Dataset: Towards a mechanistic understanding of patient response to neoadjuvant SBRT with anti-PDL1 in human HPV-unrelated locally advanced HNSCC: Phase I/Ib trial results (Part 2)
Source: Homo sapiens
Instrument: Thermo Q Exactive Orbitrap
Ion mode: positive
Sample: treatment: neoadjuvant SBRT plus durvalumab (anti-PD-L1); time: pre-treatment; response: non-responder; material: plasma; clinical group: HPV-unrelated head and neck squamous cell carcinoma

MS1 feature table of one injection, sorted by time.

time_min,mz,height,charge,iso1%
2.89,112.519,3.4e3,-,-
2.89,135.079,2.1e3,-,-
2.89,98.919,1.5e3,-,-
2.89,274.274,1.4e3,-,-
2.90,282.279,1.0e5,1,17
2.90,508.376,4.7e3,-,-
2.90,745.557,3.6e3,-,-
2.90,785.084,3.0e3,-,-
2.90,718.538,2.4e3,-,-
2.90,407.748,2.4e3,-,-
2.90,767.069,2.2e3,-,-
2.90,783.632,2.0e3,-,-
2.90,718.571,1.6e3,-,-
2.90,800.671,1.5e3,-,-
2.90,483.363,1.4e3,-,-
2.90,81.045,6.7e4,1,5
2.90,140.082,5.0e4,-,-
2.90,84.057,1.3e4,-,-
2.90,71.060,9.2e3,-,-
2.90,98.071,9.1e3,-,-
2.90,769.558,4.9e3,-,-
2.90,133.033,4.0e3,-,-
2.90,364.357,1.7e3,-,-
2.90,254.190,1.5e3,-,-
2.90,285.334,1.4e3,-,-
2.91,495.327,6.4e3,-,-
2.91,770.602,3.8e3,-,-
2.91,733.612,3.3e3,-,-
2.91,182.018,2.2e3,-,-
2.92,115.086,2.3e3,-,-
2.92,130.050,2.0e3,-,-
2.92,121.023,1.8e3,-,-
2.92,135.117,1.6e3,-,-
2.92,818.565,1.5e3,-,-
2.93,375.214,1.9e3,-,-
2.93,70.048,1.7e3,-,-
2.93,256.300,1.7e3,-,-
2.94,725.556,2.4e4,-,-
2.94,494.323,2.1e4,-,-
2.94,516.306,5.3e3,-,-
2.94,140.996,3.1e3,-,-
2.94,438.297,2.6e3,-,-
2.94,181.930,2.2e3,-,-
2.94,742.061,2.0e3,1,69
2.94,216.923,1.8e3,-,-
2.94,756.076,1.7e3,-,-
2.94,155.154,1.3e3,-,-
2.94,167.998,1.3e3,-,-
2.95,183.010,7.7e3,-,-
2.95,735.571,4.1e3,-,-
2.95,770.509,2.1e3,-,-
2.95,140.082,3.8e4,-,-
2.95,98.071,9.1e3,-,-
2.95,354.336,7.8e3,-,-
2.95,160.074,3.1e3,-,-
2.95,91.504,1.8e3,-,-
2.95,90.091,1.6e3,-,-
2.96,161.082,7.9e3,-,-
2.96,308.294,5.5e3,-,-
2.96,132.035,5.0e3,-,-
2.96,152.082,4.9e3,-,-
2.96,134.071,4.1e3,-,-
2.96,336.326,3.8e3,-,-
2.96,376.318,3.0e3,-,-
2.96,229.199,2.6e3,-,-
2.97,111.519,2.2e4,-,-
2.97,754.564,3.2e3,-,-
2.97,184.112,2.2e3,-,-
2.97,125.107,1.8e3,-,-
2.97,78.031,1.2e3,-,-
2.98,561.412,3.9e3,-,-
2.98,781.052,3.2e3,-,-
2.98,340.348,1.5e3,-,-
2.98,482.404,1.3e3,-,-
2.99,521.419,1.2e4,1,32
2.99,408.368,5.7e3,-,-
2.99,831.571,4.4e3,-,-
2.99,717.590,2.6e3,-,-
2.99,798.597,2.5e3,-,-
2.99,148.112,1.9e3,-,-
2.99,820.524,1.8e3,-,-
2.99,343.787,1.7e3,-,-
2.99,728.520,1.4e3,-,-
3.00,570.355,4.4e3,-,-
3.00,742.571,3.7e3,1,65
3.00,808.076,2.6e3,-,-
3.00,522.355,2.6e3,-,-
3.00,155.154,2.4e3,-,-
3.00,482.323,1.9e3,-,-
3.00,772.618,1.7e3,-,-
3.00,116.082,1.5e3,-,-
3.01,102.066,2.8e4,-,-
3.01,104.107,1.9e4,-,-
3.01,84.057,1.5e4,-,-
3.01,163.133,8.8e3,-,-
3.01,767.575,5.9e3,-,-
3.01,706.537,5.5e3,-,-
3.01,139.915,5.1e3,-,-
3.01,452.394,5.0e3,-,-
3.01,122.924,4.5e3,-,-
3.01,369.297,4.2e3,-,-
3.01,107.070,3.6e3,-,-
3.01,767.542,2.9e3,-,-
3.01,188.978,2.2e3,-,-
3.01,252.174,2.0e3,-,-
3.01,198.017,2.0e3,-,-
3.01,110.522,1.9e3,-,-
3.01,779.540,1.9e3,-,-
3.01,147.076,1.8e3,-,-
3.01,747.606,1.7e3,-,-
3.01,137.096,1.4e3,-,-
3.01,99.092,1.2e3,-,-
3.01,768.588,7.9e3,-,-
3.01,79.990,7.5e3,-,-
3.01,496.420,5.3e3,-,-
3.01,187.126,3.5e3,-,-
3.01,129.066,2.9e3,-,-
3.01,130.086,2.9e3,-,-
3.01,108.081,2.7e3,-,-
3.01,148.935,2.6e3,-,-
3.01,333.334,2.5e3,-,-
3.01,123.941,2.2e3,-,-
3.01,198.185,2.0e3,-,-
3.01,751.572,1.9e3,-,-
3.01,184.069,1.9e3,-,-
3.01,137.025,1.7e3,-,-
3.01,817.592,1.7e3,-,-
3.02,181.014,2.0e4,-,-
3.02,110.020,1.4e4,-,-
3.02,228.196,1.3e4,-,-
3.02,701.558,1.0e4,1,48
3.02,226.180,9.3e3,-,-
3.02,244.190,7.7e3,-,-
3.02,757.556,5.8e3,-,-
3.02,209.154,3.4e3,-,-
3.02,491.370,3.2e3,-,-
3.02,820.581,2.0e3,-,-
3.02,527.380,1.6e3,-,-
3.02,178.949,1.5e3,-,-
3.03,469.388,1.4e4,1,27
3.03,628.499,3.0e3,-,-
3.04,98.071,1.8e4,-,-
3.04,112.896,3.5e3,-,-
3.04,135.066,2.6e3,-,-
3.04,261.131,2.1e3,-,-
3.05,81.045,9.9e4,-,-
3.05,140.082,7.8e4,-,-
3.05,95.060,2.6e4,-,-
3.05,71.060,2.0e4,-,-
3.05,179.093,1.6e4,-,-
3.05,100.039,6.8e3,-,-
3.05,76.039,6.4e3,-,-
3.05,117.066,5.9e3,-,-
3.05,584.473,4.4e3,-,-
3.05,102.055,3.8e3,-,-
3.05,114.074,3.7e3,-,-
3.05,86.060,2.7e3,-,-
3.06,604.311,4.2e3,-,-
3.06,754.060,2.3e3,-,-
3.06,226.159,1.7e3,-,-
3.06,151.123,1.5e3,-,-
3.07,334.310,6.5e4,1,29
3.07,540.447,6.3e3,-,-
3.07,562.327,3.4e3,-,-
3.07,317.284,2.5e3,-,-
3.07,224.988,2.5e3,-,-
3.07,524.370,1.6e5,1,27
3.07,546.352,4.9e4,1,28
3.07,104.107,1.3e4,-,-
3.07,496.420,8.4e3,-,-
3.07,755.539,7.1e3,-,-
3.07,744.553,6.0e3,-,-
3.07,501.375,4.9e3,-,-
3.07,769.592,4.5e3,-,-
3.07,343.286,2.9e3,-,-
3.07,550.387,2.5e3,-,-
3.07,836.668,2.4e3,-,-
3.07,779.539,2.1e3,-,-
3.07,184.133,1.8e3,-,-
3.07,445.367,1.4e3,-,-
3.08,452.394,8.0e3,-,-
3.08,457.350,6.6e3,-,-
3.08,727.564,3.8e3,-,-
3.08,179.064,2.7e3,-,-
3.08,816.587,2.3e3,-,-
3.08,214.180,2.2e3,-,-
3.08,818.603,2.1e3,-,-
3.08,550.628,1.9e3,-,-
3.08,212.201,1.8e3,-,-
3.08,794.061,1.7e3,-,-
3.08,254.190,1.7e3,-,-
3.08,676.547,1.6e3,-,-
3.08,730.538,1.6e3,-,-
3.09,139.988,4.3e4,-,-
3.09,408.368,6.0e3,-,-
3.09,413.323,5.7e3,-,-
3.09,132.035,3.8e3,-,-
3.09,468.420,2.3e3,-,-
3.10,103.955,1.4e5,-,-
3.10,171.149,3.1e4,-,-
3.10,102.074,2.8e4,-,-
3.10,125.090,2.1e4,-,-
3.10,364.342,5.7e3,-,-
3.10,796.076,4.6e3,-,-
3.10,256.263,4.6e3,-,-
3.10,326.378,3.1e3,-,-
3.10,790.572,2.8e3,-,-
3.10,93.057,2.7e3,-,-
3.10,268.263,2.6e3,-,-
3.10,438.378,2.5e3,-,-
3.10,227.010,2.3e3,-,-
3.10,85.067,2.3e3,-,-
3.10,783.516,2.0e3,-,-
3.10,364.357,1.9e3,-,-
3.10,137.107,1.8e3,-,-
3.10,115.095,1.7e3,-,-
3.10,741.529,1.7e3,-,-
3.10,70.048,1.5e3,-,-
3.10,231.928,1.3e3,-,-
3.11,359.240,5.8e3,1,20
3.11,208.015,2.8e3,-,-
3.11,282.168,2.3e3,-,-
3.11,793.592,1.6e3,-,-
3.12,227.154,1.9e3,-,-
3.12,78.031,1.1e3,-,-
3.12,491.370,1.1e3,-,-
3.12,98.071,1.7e4,-,-
3.12,72.044,8.9e3,-,-
3.12,85.076,7.3e3,-,-
3.12,384.347,2.6e3,-,-
3.12,112.519,2.3e3,-,-
3.12,272.258,1.6e3,-,-
3.13,81.045,8.2e4,-,-
3.13,140.082,7.4e4,-,-
3.13,99.055,2.4e4,-,-
3.13,71.060,1.3e4,-,-
3.13,766.573,1.1e4,-,-
3.13,797.528,4.2e3,-,-
3.13,824.555,4.0e3,1,52
3.13,137.096,2.8e3,-,-
3.13,799.668,2.4e3,-,-
3.13,563.428,1.9e3,-,-
3.14,558.295,3.3e3,-,-
3.14,375.214,2.6e3,-,-
3.14,820.580,2.4e3,-,-
3.14,112.021,1.7e3,-,-
3.14,340.394,1.4e3,-,-
3.15,192.138,2.1e3,-,-
3.15,184.112,2.1e3,-,-
3.15,751.572,1.8e3,-,-
3.16,299.110,2.3e3,-,-
3.17,179.093,2.6e4,-,-
3.17,133.063,2.4e3,-,-
3.17,144.102,1.8e3,-,-
3.18,81.045,1.6e5,1,5
3.18,113.071,1.0e5,-,-
3.18,140.082,9.0e4,-,-
3.18,84.064,7.3e4,-,-
3.18,99.055,5.7e4,-,-
3.18,100.063,3.9e4,-,-
3.18,95.060,3.6e4,-,-
3.18,85.040,3.3e4,-,-
3.18,98.071,3.2e4,-,-
3.18,163.098,3.1e4,-,-
3.18,71.060,2.0e4,-,-
3.18,136.087,1.6e4,-,-
3.18,166.097,1.4e4,-,-
3.18,84.057,1.2e4,-,-
3.18,110.071,1.2e4,-,-
3.18,96.055,1.2e4,-,-
3.18,120.055,1.1e4,-,-
3.18,152.082,8.9e3,-,-
3.18,149.082,6.3e3,-,-
3.18,175.098,5.4e3,-,-
3.18,109.076,5.2e3,-,-
3.18,141.102,4.8e3,-,-
3.18,123.055,4.2e3,-,-
3.18,482.404,1.7e3,-,-
3.18,754.564,1.6e3,-,-
3.18,520.339,1.4e5,1,27
3.18,542.321,4.8e4,1,30
3.18,106.951,1.9e3,-,-
3.18,172.103,1.8e3,-,-
3.18,201.073,1.5e3,-,-
3.18,676.546,1.5e3,-,-
3.19,132.035,3.5e3,-,-
3.19,172.169,1.6e3,-,-
3.20,310.310,5.9e3,-,-
3.20,838.628,2.4e3,-,-
3.20,125.107,2.2e3,-,-
3.21,122.924,5.5e3,-,-
3.21,110.521,2.8e3,-,-
3.21,123.941,2.2e3,-,-
3.21,137.025,1.8e3,-,-
3.21,837.618,1.7e3,-,-
3.23,109.022,2.2e3,-,-
3.24,99.055,2.3e4,-,-
3.24,98.071,1.4e4,-,-
3.24,85.076,1.1e4,-,-
3.24,90.072,4.3e3,-,-
3.24,600.280,4.2e3,-,-
3.24,87.092,4.0e3,-,-
3.24,431.351,3.4e3,-,-
3.24,129.066,3.3e3,-,-
3.24,771.068,3.3e3,-,-
3.24,148.935,3.1e3,-,-
3.24,339.336,2.1e3,-,-
3.24,164.998,2.0e3,-,-
3.24,771.607,2.0e3,-,-
3.24,779.540,1.7e3,-,-
3.24,214.253,1.7e3,-,-
3.24,202.109,1.6e3,-,-
3.24,774.541,1.4e3,-,-
3.24,108.068,1.3e3,-,-
3.24,70.065,1.1e3,-,-
3.24,124.087,3.4e5,-,-
3.24,80.948,1.4e5,-,-
3.24,81.045,8.7e4,-,-
3.24,140.082,6.1e4,-,-
3.24,88.112,4.4e4,-,-
3.24,90.977,2.9e4,-,-
3.24,71.060,1.3e4,-,-
3.24,154.990,8.0e3,-,-
3.24,79.990,7.3e3,-,-
3.24,522.345,7.2e3,-,-
3.24,158.964,6.8e3,-,-
3.24,149.082,5.9e3,-,-
3.24,114.074,5.7e3,-,-
3.24,109.076,5.1e3,-,-
3.24,120.055,4.9e3,-,-
3.24,159.076,4.2e3,-,-
3.24,115.087,4.0e3,-,-
3.24,155.154,2.6e3,-,-
3.24,774.599,2.3e3,-,-
3.24,151.123,2.2e3,-,-
3.24,113.107,1.8e3,-,-
3.24,508.376,1.7e3,-,-
3.24,167.101,1.7e3,-,-
3.24,90.091,1.7e3,-,-
3.24,196.017,1.6e3,-,-
3.24,219.873,1.6e3,-,-
3.24,115.095,1.6e3,-,-
3.24,139.050,1.3e3,-,-
3.25,138.995,2.7e3,-,-
3.26,368.425,1.6e4,-,-
3.26,794.604,6.8e3,-,-
3.26,828.550,4.6e3,-,-
3.26,132.035,3.5e3,-,-
3.26,834.653,3.1e3,-,-
3.26,783.067,3.0e3,-,-
3.26,224.011,2.8e3,-,-
3.26,838.630,2.7e3,-,-
3.26,628.194,2.6e3,-,-
3.26,148.112,2.5e3,-,-
3.26,226.035,2.3e3,-,-
3.26,793.591,2.2e3,-,-
3.26,676.546,2.1e3,-,-
3.26,610.308,1.6e3,-,-
3.26,178.159,1.5e3,-,-
3.26,274.273,1.4e3,-,-
3.27,773.588,2.6e3,-,-
3.27,815.691,2.4e3,-,-
3.27,550.628,1.7e3,-,-
3.27,865.527,1.7e3,-,-
3.27,538.482,1.7e3,-,-
3.29,179.933,6.2e3,-,-
3.29,130.533,3.9e3,-,-
3.29,98.919,3.3e3,-,-
3.29,753.053,2.5e3,1,73
3.29,164.143,2.4e3,-,-
3.29,110.521,2.3e3,-,-
3.29,214.180,2.2e3,-,-
3.29,341.266,1.4e3,-,-
3.29,121.974,5.1e4,-,-
3.29,84.057,1.2e4,-,-
3.29,768.552,5.7e3,-,-
3.29,172.956,4.7e3,-,-
3.29,840.520,4.4e3,-,-
3.29,181.930,3.9e3,-,-
3.29,375.214,3.8e3,-,-
3.29,231.928,3.1e3,-,-
3.29,829.553,3.0e3,-,-
3.29,227.010,2.4e3,-,-
3.29,261.130,2.3e3,-,-
3.29,809.648,2.2e3,-,-
3.29,190.902,2.1e3,-,-
3.29,226.951,2.1e3,-,-
3.29,273.167,2.0e3,-,-
3.29,482.404,1.8e3,-,-
3.29,184.069,1.7e3,-,-
3.29,144.934,1.7e3,-,-
3.29,78.031,1.5e3,-,-
3.29,99.092,1.5e3,-,-
3.30,123.971,1.8e4,-,-
3.30,369.428,4.1e3,-,-
3.30,127.087,4.1e3,-,-
3.30,867.542,2.7e3,-,-
3.30,753.589,2.0e3,-,-
3.30,256.263,1.6e3,-,-
3.30,79.042,1.4e3,-,-
